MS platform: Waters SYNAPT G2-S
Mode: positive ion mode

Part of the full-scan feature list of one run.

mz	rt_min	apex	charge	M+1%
527.245	6.33	2.0e3	-	-
157.102	6.33	1.9e3	-	-
275.200	6.33	1.7e3	-	-
173.096	6.33	1.6e3	-	-
319.163	6.33	1.5e3	-	-
165.070	6.33	1.4e3	-	-
423.198	6.33	1.2e3	-	-
515.207	6.33	9.4e2	-	-
171.117	6.42	2.7e3	-	-
197.132	6.42	2.0e3	-	-
185.133	6.42	1.9e3	-	-
249.185	6.42	1.9e3	-	-
129.070	6.42	1.7e3	-	-
211.148	6.42	1.7e3	-	-
155.086	6.42	1.7e3	-	-
153.069	6.42	1.1e3	-	-
203.106	6.42	1.1e3	-	-
290.103	6.48	3.5e3	-	-
249.110	6.48	2.9e3	-	-
283.151	6.48	2.4e3	-	-
316.157	6.48	2.1e3	-	-
307.152	6.48	1.9e3	-	-
367.210	6.48	1.3e3	-	-
351.214	6.48	1.3e3	-	-
215.143	6.48	1.0e3	-	-
170.096	6.48	9.5e2	-	-
323.182	6.56	3.1e3	-	-
337.161	6.56	2.7e3	-	-
451.157	6.56	2.5e3	-	-
301.141	6.56	2.3e3	-	-
393.224	6.56	2.2e3	-	-
395.240	6.56	1.9e3	-	-
261.147	6.56	1.9e3	-	-
397.183	6.56	1.8e3	-	-
163.112	6.56	1.8e3	-	-
349.199	6.56	1.8e3	-	-
147.080	6.56	1.8e3	-	-
205.122	6.56	1.7e3	-	-
333.167	6.56	1.4e3	-	-
189.128	6.56	1.3e3	-	-
403.183	6.56	1.3e3	-	-
229.158	6.56	1.3e3	-	-
463.231	6.56	1.0e3	-	-
135.081	6.62	3.5e3	-	-
355.136	6.62	3.5e3	-	-
293.173	6.62	3.0e3	-	-
245.153	6.62	2.9e3	-	-
535.249	6.62	2.8e3	1	48
247.169	6.62	2.7e3	-	-
339.178	6.62	2.0e3	-	-
143.086	6.62	2.0e3	-	-
319.153	6.62	1.9e3	-	-
291.157	6.62	1.4e3	-	-
371.257	6.62	1.2e3	-	-
215.106	6.70	3.2e3	-	-
263.163	6.70	2.7e3	-	-
375.177	6.70	1.5e3	-	-
495.219	6.70	1.1e3	-	-
193.122	6.76	3.1e3	-	-
481.199	6.76	2.6e3	-	-
109.102	6.76	2.6e3	-	-
307.189	6.76	2.5e3	-	-
543.315	6.76	1.9e3	-	-
175.112	6.76	1.8e3	-	-
539.281	6.76	1.5e3	-	-
175.148	6.76	1.4e3	-	-
345.167	6.76	8.4e2	-	-
123.081	6.76	8.4e2	-	-
443.188	6.82	1.5e3	-	-
119.086	6.90	3.2e3	-	-
354.134	6.90	2.9e3	-	-
509.234	6.90	2.7e3	-	-
319.189	6.90	2.5e3	-	-
233.153	6.90	2.5e3	-	-
483.218	6.90	2.4e3	-	-
309.167	6.90	2.2e3	-	-
521.270	6.90	2.2e3	-	-
409.219	6.90	1.8e3	-	-
375.289	6.90	1.8e3	-	-
309.204	6.90	1.6e3	-	-
347.183	6.90	1.6e3	-	-
377.229	6.90	1.5e3	-	-
261.184	6.90	1.3e3	-	-
351.178	6.90	1.2e3	-	-
231.174	6.90	8.3e2	-	-
209.154	6.90	8.3e2	-	-
355.208	6.96	3.0e3	-	-
324.121	6.96	3.0e3	-	-
283.241	6.96	2.9e3	-	-
323.187	6.96	2.3e3	-	-
537.263	6.96	2.1e3	-	-
239.163	6.96	2.0e3	-	-
465.209	6.96	1.4e3	-	-
467.219	6.96	1.3e3	-	-
375.213	6.96	1.2e3	-	-
509.269	6.96	8.1e2	-	-
457.181	7.04	3.4e3	-	-
479.224	7.04	3.4e3	-	-
173.133	7.04	3.4e3	-	-
511.251	7.04	3.0e3	-	-
413.265	7.04	2.7e3	-	-
213.146	7.04	2.3e3	-	-
233.190	7.04	2.3e3	-	-
463.191	7.04	2.1e3	-	-
365.196	7.04	1.5e3	-	-
523.249	7.04	1.4e3	-	-
507.218	7.04	1.1e3	-	-
265.142	7.04	1.1e3	-	-
227.180	7.04	1.0e3	-	-
125.986	7.04	7.6e2	-	-
331.190	7.04	6.8e2	-	-
217.122	7.10	2.9e3	-	-
353.247	7.10	2.6e3	-	-
213.164	7.10	2.5e3	-	-
533.233	7.10	2.4e3	-	-
517.239	7.10	2.1e3	-	-
457.237	7.10	8.6e2	-	-
177.164	7.10	5.6e2	-	-
631.344	7.18	3.3e3	-	-
379.244	7.18	1.7e3	-	-
287.200	7.18	1.0e3	-	-
293.210	7.18	9.1e2	-	-
519.256	7.24	3.2e3	-	-
533.311	7.24	2.0e3	-	-
469.203	7.24	1.6e3	-	-
140.069	7.24	1.4e3	-	-
483.255	7.24	1.3e3	-	-
229.196	7.24	9.8e2	-	-
527.319	7.24	8.4e2	-	-
195.913	7.24	8.0e2	-	-
293.173	7.24	7.9e2	-	-
321.241	7.24	7.7e2	-	-
243.210	7.24	6.5e2	-	-
130.051	7.24	6.5e2	-	-
217.195	7.24	5.8e2	-	-
190.933	7.24	4.7e2	-	-
523.287	7.30	2.2e3	-	-
491.259	7.30	1.5e3	-	-
459.193	7.30	1.0e3	-	-
493.237	7.30	9.4e2	-	-
515.225	7.30	7.6e2	-	-
297.185	7.30	6.9e2	-	-
319.227	7.30	6.6e2	-	-
412.285	7.38	2.8e3	-	-
495.256	7.38	1.8e3	-	-
383.168	7.38	1.4e3	-	-
419.244	7.38	9.3e2	-	-
491.224	7.38	4.7e2	-	-
249.147	7.38	4.2e2	-	-
503.261	7.38	2.9e2	-	-
419.203	7.44	3.1e3	1	24
487.268	7.44	2.7e3	-	-
469.240	7.44	1.9e3	-	-
441.186	7.44	9.9e2	-	-
105.071	7.44	7.4e2	-	-
289.124	7.44	4.1e2	-	-
239.089	7.44	3.7e2	-	-
193.122	7.52	2.8e3	-	-
507.254	7.52	1.3e3	-	-
537.267	7.52	1.3e3	-	-
457.278	7.52	9.9e2	-	-
231.137	7.58	1.3e3	-	-
149.024	7.58	7.8e2	-	-
464.283	7.58	5.8e2	-	-
103.956	7.58	4.2e2	-	-
493.276	7.66	2.8e3	-	-
537.301	7.66	1.9e3	-	-
581.330	7.66	7.3e2	-	-
184.886	7.66	5.3e2	-	-
535.283	7.71	3.7e2	-	-
213.112	7.71	3.6e2	-	-
135.044	7.71	3.5e2	-	-
447.236	7.77	1.1e3	-	-
108.068	7.77	2.0e2	-	-
350.254	7.85	1.9e3	1	27
421.218	7.85	1.5e3	-	-
443.200	7.85	7.6e2	-	-
449.202	7.85	2.8e2	-	-
182.962	7.85	2.4e2	-	-
245.080	7.85	1.9e2	-	-
259.167	7.91	1.4e3	-	-
117.960	7.91	1.0e3	-	-
219.174	7.91	7.5e2	-	-
174.128	7.99	5.4e2	-	-
101.965	7.99	4.1e2	-	-
149.096	7.99	3.7e2	-	-
279.232	7.99	3.5e2	-	-
137.965	7.99	3.5e2	-	-
142.991	7.99	3.2e2	-	-
359.237	7.99	2.3e2	-	-
285.204	8.04	2.2e3	-	-
337.235	8.04	2.1e3	-	-
353.208	8.04	8.5e2	-	-
239.162	8.04	7.0e2	-	-
249.182	8.04	5.7e2	-	-
143.981	8.04	4.1e2	-	-
436.346	8.04	3.5e2	-	-
405.170	8.04	2.8e2	-	-
307.188	8.12	1.6e3	-	-
243.884	8.12	4.4e2	-	-
